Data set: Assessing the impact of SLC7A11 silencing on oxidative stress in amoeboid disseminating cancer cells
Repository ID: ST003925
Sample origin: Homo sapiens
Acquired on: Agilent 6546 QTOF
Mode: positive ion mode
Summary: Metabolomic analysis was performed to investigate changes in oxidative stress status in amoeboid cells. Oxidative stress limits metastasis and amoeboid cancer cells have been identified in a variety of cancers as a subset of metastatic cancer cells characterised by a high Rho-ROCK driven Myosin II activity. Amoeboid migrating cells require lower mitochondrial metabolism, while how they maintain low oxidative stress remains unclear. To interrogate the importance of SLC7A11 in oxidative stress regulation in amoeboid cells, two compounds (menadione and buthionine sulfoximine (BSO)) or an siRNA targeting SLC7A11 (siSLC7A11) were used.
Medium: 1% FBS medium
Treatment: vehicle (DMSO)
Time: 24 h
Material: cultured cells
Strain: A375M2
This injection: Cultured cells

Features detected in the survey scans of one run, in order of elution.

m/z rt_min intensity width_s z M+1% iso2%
324.359 18.50 6.6e3 5 - - -
223.110 18.51 9.9e3 7 - - -
184.204 18.53 3.5e4 5 1 13 -
326.634 18.53 1.3e4 4 - - -
326.677 18.53 1.2e4 4 - - -
326.657 18.53 1.1e4 4 - - -
345.182 18.53 8.9e3 7 - - -
326.697 18.53 7.0e3 4 - - -
524.270 18.55 2.2e4 7 - - -
502.288 18.55 2.0e4 7 1 36 -
609.330 18.56 2.3e4 6 1 39 10
546.252 18.56 9.9e3 7 1 47 -
590.317 18.56 9.6e3 8 1 45 -
568.335 18.56 8.6e3 7 - - -
429.164 18.60 5.3e3 6 - - -
353.133 18.61 9.8e3 7 1 33 -
1069.780 18.61 5.9e3 6 - - -
528.304 18.63 2.7e4 7 1 29 8
572.268 18.63 1.5e4 7 1 40 -
354.282 18.63 1.0e4 6 - - -
807.550 18.63 6.2e3 23 - - -
945.656 18.63 5.9e3 102 - - -
346.344 18.63 5.8e3 5 - - -
550.286 18.65 2.9e4 7 1 35 9
387.286 18.65 7.6e3 7 - - -
599.233 18.65 6.6e3 6 - - -
149.030 18.66 1.4e4 78 - - -
479.199 18.66 8.7e3 7 - - -
436.339 18.68 1.2e4 32 - - -
416.370 18.68 1.0e4 6 1 27 -
209.152 18.68 9.1e3 9 - - -
754.529 18.70 5.5e3 34 - - -
440.406 18.71 2.2e4 5 1 30 -
257.134 18.71 5.8e3 10 - - -
333.312 18.73 5.7e3 51 - - -
566.317 18.76 1.2e4 8 1 31 -
544.335 18.76 9.1e3 8 1 34 -
381.142 18.80 1.3e4 7 1 35 -
399.096 18.80 5.9e3 5 - - -
383.122 18.81 3.2e4 6 1 32 -
247.071 18.81 1.5e4 7 1 26 -
897.523 18.81 1.2e4 7 1 82 -
413.238 18.81 6.7e3 23 - - -
343.130 18.81 5.5e3 6 - - -
879.513 18.83 2.9e4 7 1 74 32
105.032 18.83 1.2e4 7 - - -
134.098 18.83 8.2e3 82 - - -
895.504 18.83 7.0e3 6 1 58 -
261.086 18.83 6.2e3 5 - - -
340.391 18.85 2.4e4 5 1 21 -
381.085 18.85 1.9e4 7 1 27 -
755.385 18.85 1.6e4 6 1 57 -
397.138 18.85 1.2e4 6 1 23 -
221.094 18.85 7.1e3 5 - - -
305.206 18.85 6.2e3 12 - - -
551.220 18.85 5.4e3 6 - - -
757.400 18.86 1.1e4 6 1 56 -
542.317 18.86 8.1e3 9 - - -
581.252 18.86 8.1e3 7 1 44 -
367.126 18.88 3.1e4 6 1 27 -
592.332 18.88 9.6e3 8 1 45 -
413.190 18.90 2.7e4 6 1 25 -
520.335 18.90 7.3e3 12 1 39 -
487.225 18.90 5.8e3 11 - - -
547.247 18.91 7.9e3 7 - - -
481.400 18.91 6.8e3 7 1 36 -
572.267 18.91 5.7e3 7 - - -
147.079 18.93 3.2e4 6 1 10 -
761.388 18.93 3.0e4 6 1 47 12
576.265 18.93 2.2e4 6 1 34 11
885.515 18.93 2.1e4 6 1 64 29
554.283 18.93 2.0e4 6 1 34 -
598.246 18.93 1.0e4 6 1 47 -
550.286 18.93 1.0e4 7 1 44 -
528.304 18.93 9.0e3 7 - - -
119.084 18.93 7.9e3 6 - - -
387.088 18.93 6.1e3 5 - - -
901.507 18.93 5.4e3 6 - - -
347.180 18.95 2.5e4 7 1 25 -
268.298 18.95 1.4e4 5 - - -
369.381 18.95 6.9e3 14 - - -
498.303 18.96 9.9e3 7 1 36 -
519.345 18.96 6.1e3 8 - - -
504.276 18.98 6.3e3 8 - - -
251.123 18.98 6.0e3 8 - - -
337.117 18.98 5.6e3 7 - - -
540.420 19.00 2.3e4 4 1 32 -
475.321 19.00 1.5e4 10 1 35 -
457.150 19.00 1.0e4 6 - - -
437.211 19.00 6.3e3 19 - - -
435.168 19.01 5.6e3 7 - - -
311.292 19.03 1.4e4 6 1 26 -
556.452 19.03 9.5e3 7 1 44 -
673.317 19.05 1.4e4 6 1 39 -
651.335 19.05 1.3e4 7 1 34 -
556.366 19.05 8.3e3 33 - - -
695.299 19.05 8.3e3 7 1 38 -
421.195 19.05 7.9e3 6 - - -
426.339 19.05 7.4e3 7 - - -
481.255 19.08 7.9e3 15 - - -
556.385 19.08 7.5e3 32 - - -
313.232 19.08 7.3e3 9 - - -
382.313 19.08 7.1e3 6 - - -
241.175 19.08 5.9e3 6 - - -
200.199 19.08 5.4e3 7 - - -
242.282 19.08 5.3e3 72 - - -
354.406 19.10 1.3e4 4 1 32 -
539.314 19.10 7.2e3 7 - - -
491.357 19.10 7.2e3 22 - - -
299.217 19.11 3.3e4 8 1 21 -
590.450 19.11 9.2e3 14 - - -
513.339 19.11 8.9e3 18 - - -
569.380 19.11 7.9e3 37 - - -
428.370 19.11 7.9e3 13 1 41 -
255.191 19.11 7.1e3 7 - - -
574.248 19.13 1.9e4 7 1 35 -
389.266 19.13 1.0e4 7 1 30 -
400.376 19.16 3.4e4 5 1 27 -
351.175 19.16 1.7e4 15 1 25 -
618.311 19.16 1.6e4 7 1 34 16
439.226 19.16 1.4e4 12 - - -
596.329 19.16 1.1e4 8 1 39 -
1083.799 19.18 6.2e3 8 - - -
592.333 19.20 7.7e3 9 1 32 -
1051.855 19.20 7.0e3 14 - - -
713.328 19.20 5.6e3 15 - - -
465.241 19.23 8.0e3 7 - - -
353.190 19.23 5.7e3 20 - - -
641.309 19.25 2.9e4 15 1 34 11
649.317 19.25 2.8e4 7 1 34 -
627.335 19.25 2.1e4 7 1 46 -
319.222 19.25 1.8e4 10 1 27 -
671.299 19.25 1.5e4 7 1 41 -
363.174 19.25 7.5e3 5 - - -
497.218 19.26 1.1e4 6 - - -
843.362 19.26 8.1e3 7 1 55 -
651.333 19.26 6.3e3 7 - - -
576.459 19.26 5.6e3 27 - - -
451.226 19.28 2.1e4 6 1 25 -
241.120 19.31 2.2e4 6 1 19 -
213.125 19.31 1.7e4 7 1 21 -
381.143 19.31 9.9e3 9 1 27 -
717.427 19.31 7.5e3 7 1 49 -
837.339 19.31 5.9e3 5 1 52 -
273.146 19.33 1.9e4 6 1 22 -
305.172 19.33 1.4e4 11 1 21 -
468.437 19.33 9.0e3 4 - - -
741.406 19.33 8.4e3 6 - - -
157.100 19.33 7.3e3 11 - - -
185.130 19.33 6.5e3 6 - - -
209.094 19.35 2.0e4 6 - - -
243.133 19.35 9.7e3 7 - - -
504.302 19.35 7.7e3 19 - - -
373.213 19.36 1.1e4 5 - - -
343.128 19.36 7.6e3 10 - - -
556.396 19.36 6.6e3 7 - - -
143.084 19.38 1.5e4 7 - - -
793.314 19.38 8.0e3 5 - - -
245.151 19.38 6.2e3 21 - - -
315.153 19.38 5.7e3 9 - - -
128.061 19.40 6.5e3 13 - - -
413.188 19.40 6.2e3 17 - - -
219.172 19.40 5.4e3 17 - - -
199.110 19.41 1.6e4 7 - - -
227.105 19.41 1.3e4 8 - - -
482.320 19.41 6.8e3 19 - - -
435.195 19.41 6.5e3 7 - - -
589.249 19.41 5.3e3 5 - - -
594.312 19.43 2.8e4 9 1 37 10
413.191 19.43 7.3e3 11 - - -
259.130 19.43 5.4e3 7 - - -
578.281 19.45 2.8e4 7 1 29 -
572.330 19.45 2.3e4 9 1 35 -
556.299 19.45 2.2e4 7 1 42 -
584.483 19.45 1.3e4 6 1 38 -
600.263 19.45 9.7e3 7 - - -
419.200 19.45 7.4e3 10 - - -
564.333 19.46 1.2e4 12 1 41 -
415.206 19.46 1.2e4 9 - - -
415.280 19.46 6.7e3 9 - - -
495.296 19.48 1.2e4 27 - - -
649.317 19.48 9.6e3 7 1 48 -
477.205 19.48 5.5e3 4 - - -
455.156 19.50 1.0e4 6 - - -
189.126 19.50 1.0e4 7 - - -
627.334 19.50 8.1e3 8 1 47 -
671.299 19.50 6.0e3 9 - - -
571.362 19.50 5.7e3 9 - - -
537.359 19.50 5.5e3 32 - - -
493.236 19.51 1.9e4 7 1 27 -
249.183 19.51 1.8e4 6 1 21 -
352.243 19.53 1.9e4 7 1 22 -
282.277 19.53 1.0e4 39 - - -
562.317 19.53 5.5e3 8 - - -
697.315 19.55 9.2e3 7 1 35 -
318.237 19.55 7.3e3 14 - - -
675.333 19.56 1.6e4 7 1 43 -
653.351 19.56 1.5e4 7 1 42 -
465.242 19.58 3.5e4 6 1 29 -
419.179 19.58 1.6e4 6 1 28 -
